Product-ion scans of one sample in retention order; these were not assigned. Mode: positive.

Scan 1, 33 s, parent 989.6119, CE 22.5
|m/z (Th)|Abund|
|-----|-----|
|414.2713|61.52|
|415.2573|53.22|
|441.2710|100.00|
|459.2856|62.35|
|485.2976|47.14|
|529.3226|60.35|
|590.3737|42.09|
|617.3777|46.73|
|678.4225|50.98|
|722.4504|45.90|
|767.4726|49.17|
|810.5079|49.58|
|811.4985|47.95|
|828.5193|45.04|
|872.5430|54.49|
|898.5497|40.67|
|899.5536|53.61|
|916.5688|52.59|
|942.5828|56.59|
|986.6159|45.43|
|987.6078|71.53|

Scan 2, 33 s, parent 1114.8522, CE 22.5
|m/z (Th)|Abund|
|-----|-----|
|414.2705|77.90|
|441.2706|92.63|
|458.2961|46.41|
|459.2847|79.50|
|485.2982|74.83|
|529.3245|88.15|
|546.3496|74.83|
|573.3505|100.00|
|854.5347|81.77|
|855.5314|67.34|
|898.5604|75.51|
|899.5552|74.09|
|942.5933|73.05|
|943.5762|45.95|
|1031.6309|89.01|
|1074.6715|77.90|
|1075.6570|72.44|
|1114.8602|81.58|

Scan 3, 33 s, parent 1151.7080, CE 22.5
|m/z (Th)|Abund|
|-----|-----|
|414.2703|38.72|
|441.2712|100.00|
|485.2963|72.85|
|529.3253|42.29|
|547.3381|42.46|
|661.4021|34.79|
|810.5076|64.70|
|811.4943|37.33|
|854.5264|36.99|
|855.5263|81.15|
|872.5427|36.65|
|898.5628|36.33|
|942.5981|34.33|
|960.5939|70.75|
|986.6100|41.80|
|987.6055|40.50|
|1004.6219|34.28|
|1030.6332|34.13|
|1031.6278|66.46|
|1048.6379|35.03|
|1075.6501|38.01|
|1136.7085|62.60|

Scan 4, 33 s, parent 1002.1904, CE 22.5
|m/z (Th)|Abund|
|-----|-----|
|441.2682|86.33|
|458.2960|42.37|
|459.2809|95.30|
|485.2953|47.90|
|502.3251|48.89|
|503.3182|46.69|
|610.7531|55.37|
|617.3737|45.58|
|634.4022|100.00|
|679.4250|42.82|
|766.4774|51.78|
|828.5195|41.74|
|854.5373|54.04|
|855.5173|96.50|
|898.5610|51.46|
|899.5457|55.18|
|916.5820|51.24|
|943.5770|56.90|
|960.5966|51.91|
|986.6186|49.59|

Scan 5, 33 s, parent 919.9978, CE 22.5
|m/z (Th)|Abund|
|-----|-----|
|414.2698|63.43|
|415.2530|87.86|
|441.2696|100.00|
|459.2831|60.69|
|503.3104|62.14|
|529.3251|56.46|
|547.3400|64.31|
|573.3494|63.33|
|590.3762|51.83|
|591.3684|57.49|
|617.3773|54.34|
|678.4316|66.63|
|679.4193|66.79|
|722.4566|52.38|
|740.4625|69.89|
|766.4818|53.82|
|767.4727|67.98|
|784.4905|59.40|
|810.5073|69.94|
|811.4940|68.34|
|854.5272|52.63|
|855.5248|63.27|
|872.5477|52.09|
|898.5615|56.56|
|899.5591|82.64|
|916.5707|78.62|

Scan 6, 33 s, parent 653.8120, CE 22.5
|m/z (Th)|Abund|
|-----|-----|
|405.7582|20.17|
|414.2668|18.47|
|415.2532|92.09|
|441.2713|65.23|
|459.2822|91.26|
|502.3224|22.97|
|503.3060|100.00|
|520.3345|24.12|
|524.8315|25.02|
|529.3235|18.55|
|546.3508|19.37|
|547.3386|66.85|
|564.3616|45.00|
|591.3586|81.54|
|608.3848|42.09|
|634.3969|23.51|
|635.3881|57.18|

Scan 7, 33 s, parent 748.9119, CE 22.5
|m/z (Th)|Abund|
|-----|-----|
|414.2697|27.49|
|415.2550|100.00|
|441.2707|36.45|
|459.2806|80.57|
|485.2953|31.84|
|502.3181|24.84|
|503.3106|69.63|
|520.3356|27.59|
|547.3358|66.26|
|564.3637|23.66|
|591.3644|85.94|
|608.3850|35.18|
|635.3878|70.65|
|652.4149|60.84|
|679.4150|54.98|
|696.4340|32.50|
|723.4415|29.98|
|740.4612|34.59|

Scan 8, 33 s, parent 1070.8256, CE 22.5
|m/z (Th)|Abund|
|-----|-----|
|414.2700|48.44|
|415.2561|54.20|
|441.2680|93.55|
|458.2965|51.07|
|485.2963|70.46|
|502.3230|49.51|
|617.3761|61.47|
|678.4293|47.85|
|828.5163|50.10|
|855.5236|51.42|
|898.5640|51.22|
|942.5903|61.23|
|943.5797|52.39|
|1004.6230|70.65|
|1030.6309|99.66|
|1031.6333|64.65|
|1048.6473|48.73|
|1070.8131|100.00|

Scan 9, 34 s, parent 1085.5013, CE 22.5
|m/z (Th)|Abund|
|-----|-----|
|441.2704|100.00|
|459.2849|58.69|
|485.2990|58.25|
|529.3238|65.48|
|573.3510|62.55|
|590.3789|61.77|
|591.3636|55.81|
|617.3772|55.81|
|634.4059|52.59|
|722.4545|75.20|
|723.4487|62.94|
|810.5128|52.05|
|854.5308|59.67|
|899.5547|59.38|
|942.5858|75.15|
|943.5807|64.70|
|960.5994|63.57|
|987.6126|61.18|
|1004.6202|69.14|
|1030.6459|87.40|
|1031.6298|60.21|
|1048.6504|67.82|
|1074.6721|52.73|

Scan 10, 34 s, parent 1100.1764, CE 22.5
|m/z (Th)|Abund|
|-----|-----|
|414.2740|50.98|
|441.2665|100.00|
|458.2974|69.14|
|459.2831|51.81|
|485.2924|85.50|
|502.3235|55.71|
|529.3269|60.99|
|573.3520|69.92|
|591.3702|53.47|
|617.3807|59.52|
|678.4341|56.98|
|722.4569|60.30|
|723.4487|56.74|
|784.4972|54.64|
|898.5617|84.28|
|942.5892|62.21|
|943.5861|63.13|
|986.6094|60.16|
|1030.6404|75.39|
|1048.6530|77.20|
|1074.6692|53.52|
|1075.6624|79.69|
|1100.1870|86.08|

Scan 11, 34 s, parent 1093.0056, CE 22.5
|m/z (Th)|Abund|
|-----|-----|
|414.2698|73.00|
|415.2544|50.76|
|441.2709|100.00|
|485.2970|75.16|
|529.3226|59.30|
|546.3473|51.30|
|547.3373|61.81|
|573.3498|54.36|
|634.4034|52.47|
|722.4561|54.49|
|766.4799|61.99|
|784.4887|59.16|
|854.5282|57.73|
|898.5552|50.85|
|942.5896|73.45|
|986.6146|69.18|
|987.6110|59.97|
|1004.6277|58.81|
|1030.6378|65.14|
|1031.6394|70.17|
|1048.6466|56.02|
|1074.6656|83.87|
|1075.6675|75.92|

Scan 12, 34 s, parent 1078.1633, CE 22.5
|m/z (Th)|Abund|
|-----|-----|
|441.2699|100.00|
|458.2955|50.24|
|459.2829|50.78|
|485.2971|63.62|
|529.3230|62.74|
|591.3660|55.08|
|696.4406|53.17|
|705.4303|51.03|
|810.5063|53.91|
|854.5334|51.90|
|898.5556|62.55|
|899.5553|62.45|
|943.5814|77.73|
|960.6017|62.35|
|987.6105|49.83|
|1004.6266|61.67|
|1030.6326|53.66|
|1031.6298|59.57|
|1048.6440|50.00|
|1074.6608|67.09|
|1075.6628|70.31|

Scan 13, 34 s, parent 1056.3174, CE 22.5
|m/z (Th)|Abund|
|-----|-----|
|414.2696|62.50|
|441.2698|100.00|
|485.2975|73.34|
|503.3115|57.03|
|529.3250|51.86|
|546.3515|50.73|
|573.3517|62.79|
|590.3806|52.29|
|617.3782|62.45|
|634.4008|65.23|
|661.4056|52.29|
|766.4821|51.32|
|872.5443|52.05|
|898.5642|53.08|
|899.5538|50.49|
|942.5816|68.12|
|960.5972|65.92|
|986.6151|57.62|
|987.6076|59.42|
|1004.6277|58.74|
|1030.6366|71.29|
|1048.6532|50.93|

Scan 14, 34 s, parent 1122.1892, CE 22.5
|m/z (Th)|Abund|
|-----|-----|
|414.2711|54.46|
|415.2556|45.44|
|441.2677|100.00|
|458.2975|43.11|
|485.2946|85.80|
|546.3491|45.78|
|573.3491|52.95|
|617.3752|43.21|
|661.4009|44.38|
|678.4321|43.18|
|767.4746|47.98|
|854.5324|49.97|
|872.5471|45.99|
|898.5669|63.85|
|942.5712|83.06|
|986.6078|47.39|
|1030.6453|63.99|
|1048.6547|47.67|
|1074.6595|53.43|
|1075.6675|60.80|
|1092.6868|58.44|
|1118.6891|65.53|

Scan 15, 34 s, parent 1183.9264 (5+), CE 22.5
|m/z (Th)|Abund|
|-----|-----|
|441.2692|100.00|
|485.2985|41.63|
|502.3236|42.13|
|573.3464|38.98|
|590.3720|38.61|
|678.4311|36.28|
|811.5085|38.58|
|899.5498|34.42|
|916.5691|40.40|
|1004.6205|39.90|
|1030.6381|34.79|
|1048.6407|37.38|
|1074.6670|37.49|
|1162.7152|39.13|
|1180.7216|45.22|
|1206.7358|38.37|
|1339.8225|84.36|
|1340.8096|39.79|
|1356.8337|94.57|
|1383.8379|42.75|
|1426.8634|39.50|
|1427.8749|40.73|
|1491.9188|37.29|
|1559.9385|38.78|
|1692.0042|44.92|
|1841.1122|45.88|
|3697.6443|36.81|
|4643.9277|39.22|

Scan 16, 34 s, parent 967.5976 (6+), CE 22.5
|m/z (Th)|Abund|
|-----|-----|
|397.2428|100.00|
|415.2557|21.06|
|441.2709|54.35|
|459.2863|33.91|
|529.3267|35.60|
|723.4430|19.65|
|766.4859|19.85|
|828.5214|37.74|
|854.5339|21.25|
|942.5891|40.99|
|943.5907|32.35|
|960.5928|37.60|
|986.6195|21.03|
|987.6085|36.87|
|1004.6231|37.35|
|1030.6379|19.76|
|1049.6506|34.35|
|1075.6515|21.20|
|1079.6781|37.87|
|1118.6891|21.79|
|1131.7078|20.09|
|1134.7061|21.30|
|1162.7283|31.74|
|1163.7202|20.65|
|1207.7419|21.95|
|1391.8533|20.15|
|1444.8848|34.52|
|1621.0073|19.92|

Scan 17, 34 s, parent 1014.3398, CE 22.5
|m/z (Th)|Abund|
|-----|-----|
|441.2723|90.30|
|458.2986|33.66|
|529.3287|50.34|
|546.3455|40.53|
|722.4544|32.47|
|766.4768|37.44|
|810.5038|52.61|
|811.5005|44.72|
|830.4977|37.21|
|854.5259|50.00|
|898.5558|35.31|
|942.5758|36.87|
|943.5873|35.88|
|960.6013|40.67|
|986.6194|100.00|
|987.6004|56.27|
|1004.6313|49.83|

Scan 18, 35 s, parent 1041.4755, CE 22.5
|m/z (Th)|Abund|
|-----|-----|
|414.2709|59.18|
|415.2565|76.12|
|441.2706|100.00|
|459.2806|64.21|
|485.2976|74.61|
|529.3234|68.85|
|573.3481|57.67|
|661.4038|58.35|
|722.4607|59.77|
|766.4781|65.23|
|767.4736|56.45|
|811.5001|57.08|
|828.5178|65.77|
|855.5286|66.55|
|898.5599|87.50|
|942.5931|58.54|
|943.5809|56.15|
|960.5960|60.01|
|986.6152|59.67|
|1004.6216|76.32|
|1030.6465|79.10|
|1031.6414|56.45|
|1041.4717|84.13|

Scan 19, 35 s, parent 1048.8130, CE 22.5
|m/z (Th)|Abund|
|-----|-----|
|414.2719|45.21|
|415.2562|62.01|
|441.2694|100.00|
|485.2995|66.94|
|503.3121|54.74|
|573.3535|46.39|
|634.4039|49.68|
|678.4322|44.75|
|784.4914|45.31|
|810.5132|44.26|
|854.5345|45.56|
|898.5687|55.81|
|899.5570|59.33|
|916.5705|46.14|
|942.5922|66.36|
|943.5823|56.35|
|986.6128|52.05|
|987.6086|47.51|
|1030.6348|45.34|
|1031.6371|60.21|

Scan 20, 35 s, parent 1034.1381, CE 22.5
|m/z (Th)|Abund|
|-----|-----|
|414.2699|50.54|
|415.2531|54.00|
|441.2696|100.00|
|459.2825|36.82|
|485.2957|42.43|
|502.3221|40.19|
|503.3116|42.58|
|529.3240|49.10|
|546.3494|37.84|
|573.3485|55.76|
|591.3658|43.58|
|634.4017|43.33|
|767.4761|36.84|
|811.5007|41.36|
|828.5195|37.08|
|854.5328|49.51|
|855.5226|40.26|
|872.5428|41.67|
|898.5598|53.76|
|942.5825|62.26|
|986.6168|40.75|
|1004.6226|48.12|
|1030.6316|43.68|
|1031.6348|58.59|

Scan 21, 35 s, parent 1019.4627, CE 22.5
|m/z (Th)|Abund|
|-----|-----|
|415.2563|29.96|
|441.2689|100.00|
|458.2993|44.90|
|459.2822|53.12|
|485.2985|48.02|
|546.3458|29.57|
|573.3444|45.63|
|617.3732|54.98|
|679.4178|51.71|
|722.4562|52.34|
|810.5055|54.54|
|898.5584|79.49|
|916.5732|51.86|
|942.5848|68.80|
|943.5859|55.22|
|986.6162|69.63|
|1004.6199|62.45|
|1019.4704|55.96|

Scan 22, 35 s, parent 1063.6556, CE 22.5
|m/z (Th)|Abund|
|-----|-----|
|414.2699|70.61|
|415.2594|53.32|
|441.2681|100.00|
|458.2989|47.90|
|485.2950|87.40|
|502.3231|52.00|
|503.3094|48.27|
|546.3497|59.03|
|573.3500|49.34|
|590.3752|51.17|
|661.4004|50.10|
|723.4450|53.08|
|766.4785|54.39|
|810.5050|58.20|
|811.5027|56.93|
|854.5256|50.34|
|855.5333|48.32|
|898.5626|69.97|
|942.5851|59.57|
|943.5787|49.00|
|986.6175|52.54|
|987.6045|57.57|
|1004.6274|49.34|
|1030.6356|65.97|
|1048.6515|51.46|
|1063.6628|50.44|

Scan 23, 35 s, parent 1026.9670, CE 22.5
|m/z (Th)|Abund|
|-----|-----|
|414.2712|70.30|
|441.2708|100.00|
|485.2976|89.28|
|529.3243|82.31|
|766.4797|67.19|
|828.5157|75.22|
|854.5349|72.99|
|855.5302|74.81|
|898.5565|73.40|
|899.5591|70.94|
|916.5658|74.28|
|942.5796|72.93|
|943.5788|98.07|
|960.5966|90.57|
|986.6181|83.48|
|987.6073|82.02|
|1004.6231|93.85|

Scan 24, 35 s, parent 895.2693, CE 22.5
|m/z (Th)|Abund|
|-----|-----|
|415.2533|84.72|
|441.2667|100.00|
|459.2785|89.55|
|485.2944|86.91|
|503.3116|64.01|
|546.3498|55.62|
|591.3644|52.44|
|608.3878|61.87|
|617.3804|54.59|
|635.3920|54.83|
|679.4131|63.92|
|696.4372|54.35|
|722.4545|69.14|
|723.4475|54.69|
|740.4651|50.05|
|767.4679|52.00|
|784.4927|62.99|
|810.5073|75.05|
|811.4939|74.41|
|828.5179|61.47|
|872.5426|78.66|

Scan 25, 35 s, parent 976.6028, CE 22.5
|m/z (Th)|Abund|
|-----|-----|
|415.2550|36.84|
|441.2754|100.00|
|459.2848|68.85|
|485.2982|88.04|
|502.3222|70.88|
|503.3061|38.79|
|617.3766|79.56|
|634.4050|63.65|
|635.3916|66.09|
|696.4430|38.66|
|749.4553|36.79|
|810.5027|76.86|
|828.5166|82.32|
|854.5366|78.37|
|855.5236|66.72|
|872.5488|35.10|
|898.5678|82.22|
|916.5684|36.90|
|942.5909|66.25|
|943.5788|37.52|
|960.5853|67.24|

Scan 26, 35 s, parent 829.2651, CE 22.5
|m/z (Th)|Abund|
|-----|-----|
|415.2531|97.75|
|441.2679|100.00|
|458.2957|31.08|
|459.2832|89.26|
|485.2963|63.33|
|503.3121|71.53|
|546.3452|25.49|
|547.3339|51.56|
|590.3739|56.15|
|591.3641|51.81|
|608.3867|27.98|
|635.3908|31.08|
|678.4257|57.81|
|723.4488|30.10|
|740.4617|52.64|
|766.4883|28.98|
|767.4766|30.71|
|784.4796|45.80|
|811.4979|28.30|

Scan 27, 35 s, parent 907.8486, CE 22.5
|m/z (Th)|Abund|
|-----|-----|
|414.2688|78.97|
|415.2559|87.06|
|441.2707|98.94|
|458.2968|62.39|
|459.2819|70.78|
|485.2957|100.00|
|503.3125|68.45|
|529.3239|68.60|
|547.3407|61.73|
|573.3493|62.44|
|590.3757|59.96|
|608.3845|59.35|
|635.3953|61.73|
|678.4307|72.70|
|723.4471|66.08|
|767.4722|80.28|
|810.5061|78.26|
|828.5181|97.32|
|855.5244|72.75|
|872.5471|74.97|
|898.5624|71.54|

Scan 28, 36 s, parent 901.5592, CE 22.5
|m/z (Th)|Abund|
|-----|-----|
|414.2720|48.54|
|415.2538|81.59|
|441.2688|100.00|
|459.2833|53.61|
|485.2962|55.62|
|503.3113|42.82|
|529.3200|62.40|
|547.3394|56.74|
|590.3772|41.60|
|635.3922|52.73|
|652.4143|48.19|
|723.4425|50.88|
|740.4713|42.33|
|766.4860|51.86|
|810.5065|45.21|
|811.5036|53.52|
|828.5206|56.74|
|854.5317|54.69|
|855.5291|53.71|
|872.5367|66.16|
|898.5640|45.92|
|899.5461|60.99|

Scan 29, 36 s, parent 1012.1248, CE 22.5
|m/z (Th)|Abund|
|-----|-----|
|414.2716|33.74|
|441.2674|100.00|
|459.2808|34.30|
|485.2974|93.36|
|529.3224|65.33|
|573.3516|62.45|
|678.4261|49.66|
|722.4551|32.81|
|784.4872|35.03|
|810.5067|57.42|
|898.5590|67.77|
|899.5494|69.92|
|916.5635|32.96|
|942.5838|33.59|
|960.5881|35.55|
|986.6124|58.54|
|1004.6282|53.47|
|1009.1215|64.01|

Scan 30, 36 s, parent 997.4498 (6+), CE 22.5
|m/z (Th)|Abund|
|-----|-----|
|415.2546|65.50|
|441.2703|100.00|
|485.2972|65.85|
|503.3136|74.44|
|590.3787|54.94|
|740.4683|58.69|
|872.5444|56.07|
|899.5474|59.89|
|942.5809|73.16|
|943.5828|86.51|
|986.6157|61.86|
|1004.6229|67.23|
|1048.6488|70.80|
|1074.6613|62.01|
|1092.6692|90.25|
|1136.7031|58.26|
|1162.7192|56.67|
|1163.7173|74.65|
|1224.7576|63.14|
|1250.7625|53.43|
|1251.7775|56.32|
|1268.7820|62.08|
|1312.8044|82.42|
|1339.7988|65.01|
|1400.8643|72.88|
|1427.8685|56.32|
|1444.8867|79.10|
|1488.9017|57.80|

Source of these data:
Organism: Homo sapiens
Instrument: Thermo Q Exactive Orbitrap
Study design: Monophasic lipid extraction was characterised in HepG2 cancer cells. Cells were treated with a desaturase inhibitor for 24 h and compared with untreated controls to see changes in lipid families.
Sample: method: Reversed phase; Acquity CSH C18 (100 x 2.1mm, 1.7um); treatment: untreated control; time: 24 h; strain: HepG2; material: HepG2 cells
Dataset: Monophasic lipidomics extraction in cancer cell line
